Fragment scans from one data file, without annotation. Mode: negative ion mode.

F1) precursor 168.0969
strong (>30%): 152.076
medium (5-30%): 72.009 151.070 168.097
weak (<5%): 96.087

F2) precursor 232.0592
strong (>30%): 164.073 147.045
medium (5-30%): 72.009 71.039
weak (<5%): 175.943

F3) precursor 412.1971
strong (>30%): 169.103 70.171
medium (5-30%): 64.734 144.795 60.568 96.239 375.077 78.138 86.526 386.979 86.260 92.700

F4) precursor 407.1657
strong (>30%): 164.072 147.045
weak (<5%): 392.180 128.037 314.902 80.953 51.906

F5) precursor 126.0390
strong (>30%): 126.039 70.175
medium (5-30%): 50.975 71.818 58.668 109.596 60.173 69.979 109.579 79.546 61.552

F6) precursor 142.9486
strong (>30%): 70.096
medium (5-30%): 79.029 109.943 118.050

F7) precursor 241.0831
strong (>30%): 152.055 126.039
medium (5-30%): 241.083 199.081
weak (<5%): 169.103 151.060

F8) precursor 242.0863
strong (>30%): 69.998
medium (5-30%): 154.163 154.136 95.086

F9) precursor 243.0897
strong (>30%): 71.843 71.823 116.039 183.988 139.754

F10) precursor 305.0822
strong (>30%): 61.988 68.996
weak (<5%): 86.930

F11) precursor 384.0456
strong (>30%): 140.952
medium (5-30%): 53.942 329.376 126.040 112.051

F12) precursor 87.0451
strong (>30%): 87.045
medium (5-30%): 69.034 70.191
weak (<5%): 70.205 66.559 64.172 78.092

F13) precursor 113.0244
strong (>30%): 69.034
medium (5-30%): 113.024 55.919

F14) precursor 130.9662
strong (>30%): 118.966
weak (<5%): 90.971

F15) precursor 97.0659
strong (>30%): 78.959
weak (<5%): 97.066 55.018

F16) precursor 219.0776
strong (>30%): 69.657
medium (5-30%): 132.046 219.077 157.764 87.553 86.724 51.281 51.196 68.075 149.559 59.846 169.523 142.398

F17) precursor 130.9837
strong (>30%): 118.966
weak (<5%): 90.971

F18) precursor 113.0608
strong (>30%): 70.222 70.269 69.858 113.061
medium (5-30%): 65.655 100.681 56.281 62.403 69.567 51.636 83.324 88.131

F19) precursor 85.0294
strong (>30%): 70.134 69.799 85.029
medium (5-30%): 53.401 53.197 60.595 55.267 79.597 62.410

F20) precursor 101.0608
strong (>30%): 101.061 83.931

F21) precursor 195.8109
strong (>30%): 160.842 195.811
medium (5-30%): 61.988 140.951 112.956 96.961

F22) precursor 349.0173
strong (>30%): 182.028
medium (5-30%): 231.734 227.780 197.785 289.317 163.945

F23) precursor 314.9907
strong (>30%): 230.013 150.056
weak (<5%): 79.957 55.946

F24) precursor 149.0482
strong (>30%): 134.025 70.371
medium (5-30%): 97.252 55.083 124.636 140.184

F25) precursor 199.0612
strong (>30%): 142.946 98.957 114.951
medium (5-30%): 170.941 126.951 154.946 96.941 124.936
weak (<5%): 61.988

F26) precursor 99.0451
strong (>30%): 83.034

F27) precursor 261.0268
strong (>30%): 181.070 166.046 261.026
medium (5-30%): 180.066 55.072

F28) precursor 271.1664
strong (>30%): 136.687 75.485 63.048 82.389 142.482 220.671 158.937 51.360 112.227 107.214

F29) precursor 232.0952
strong (>30%): 83.050
medium (5-30%): 70.843 71.361 67.229 123.556 57.187 69.564 90.243 72.179 71.462 124.032

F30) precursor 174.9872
strong (>30%): 146.961 93.035 118.966
medium (5-30%): 174.986 81.953
weak (<5%): 59.013

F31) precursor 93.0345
strong (>30%): 93.035
medium (5-30%): 63.847 54.356 74.855
weak (<5%): 50.735

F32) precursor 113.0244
strong (>30%): 70.221 85.029 107.202 56.328 107.782

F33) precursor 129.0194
strong (>30%): 61.988 70.387 71.842
medium (5-30%): 69.435 102.773 75.556 76.523 60.514 116.706 60.983 57.573

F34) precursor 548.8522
strong (>30%): 70.007 174.956 110.070 346.109 100.887 325.868 484.504 56.986 417.457 406.261 56.085 241.078 112.024 236.773 445.210

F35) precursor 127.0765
strong (>30%): 70.180 70.716 127.076
medium (5-30%): 55.370 117.658 60.097 60.392 86.994

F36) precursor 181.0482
strong (>30%): 70.238
medium (5-30%): 78.077 89.002 75.475 81.386 90.513 119.977

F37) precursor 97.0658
strong (>30%): 79.957 78.959

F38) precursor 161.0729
strong (>30%): 115.076 117.081 161.071

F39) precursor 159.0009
strong (>30%): 115.076
medium (5-30%): 69.034

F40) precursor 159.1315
strong (>30%): 115.076
weak (<5%): 70.000

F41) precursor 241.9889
strong (>30%): 99.926 241.990 197.999
medium (5-30%): 70.052 199.182 174.956
weak (<5%): 182.975 141.937 167.811 159.862

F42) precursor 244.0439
strong (>30%): 159.066 61.988 115.076
medium (5-30%): 244.045

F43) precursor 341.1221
strong (>30%): 159.066 115.076
medium (5-30%): 341.123
weak (<5%): 181.048 160.070

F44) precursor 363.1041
strong (>30%): 99.925 100.934
medium (5-30%): 117.903 108.145 132.035

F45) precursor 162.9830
strong (>30%): 118.993 75.003
medium (5-30%): 162.984 69.996

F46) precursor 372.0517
strong (>30%): 372.052 228.009 271.999
medium (5-30%): 313.037 269.048 230.997 212.986 69.995 130.943
weak (<5%): 82.889 255.772 326.867 191.142 336.362 103.920

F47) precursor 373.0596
strong (>30%): 373.059 69.008 285.081
medium (5-30%): 229.016 230.996 190.928 130.944
weak (<5%): 267.071 329.071 314.040 355.053 187.006 184.797 226.756 318.218 273.000 270.052

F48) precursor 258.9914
strong (>30%): 116.929 215.001 99.926 171.011
medium (5-30%): 258.991 59.013 114.949 196.991
weak (<5%): 214.964 134.915

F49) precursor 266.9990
strong (>30%): 114.952
weak (<5%): 96.941 138.951

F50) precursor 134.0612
strong (>30%): 70.405
medium (5-30%): 86.451 52.830 87.863

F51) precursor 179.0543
strong (>30%): 135.064 179.054
medium (5-30%): 134.061
weak (<5%): 133.048 127.000 85.897

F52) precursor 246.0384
strong (>30%): 69.391
medium (5-30%): 60.733 66.350 70.420 150.908 77.402

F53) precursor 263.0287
strong (>30%): 61.988

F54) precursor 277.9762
strong (>30%): 69.234 99.926
medium (5-30%): 97.252 162.855 67.261 59.392 70.116 73.659 149.395 135.135 83.794 67.809 56.693

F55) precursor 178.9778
strong (>30%): 134.988 90.998
medium (5-30%): 68.889 178.978 150.954
weak (<5%): 122.959

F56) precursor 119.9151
strong (>30%): 66.009 93.009 65.014
medium (5-30%): 89.925 83.082

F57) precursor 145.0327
strong (>30%): 59.967 74.991
medium (5-30%): 93.001 145.032 100.933 75.962
weak (<5%): 99.925 50.953

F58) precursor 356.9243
strong (>30%): 70.298
medium (5-30%): 196.318 318.084 256.716 161.297

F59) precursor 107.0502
strong (>30%): 107.050 69.991
medium (5-30%): 70.985 58.542 56.574 75.204 88.629

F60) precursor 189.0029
strong (>30%): 107.050
medium (5-30%): 189.001 81.953 143.865 82.961
weak (<5%): 81.961 132.917 109.055
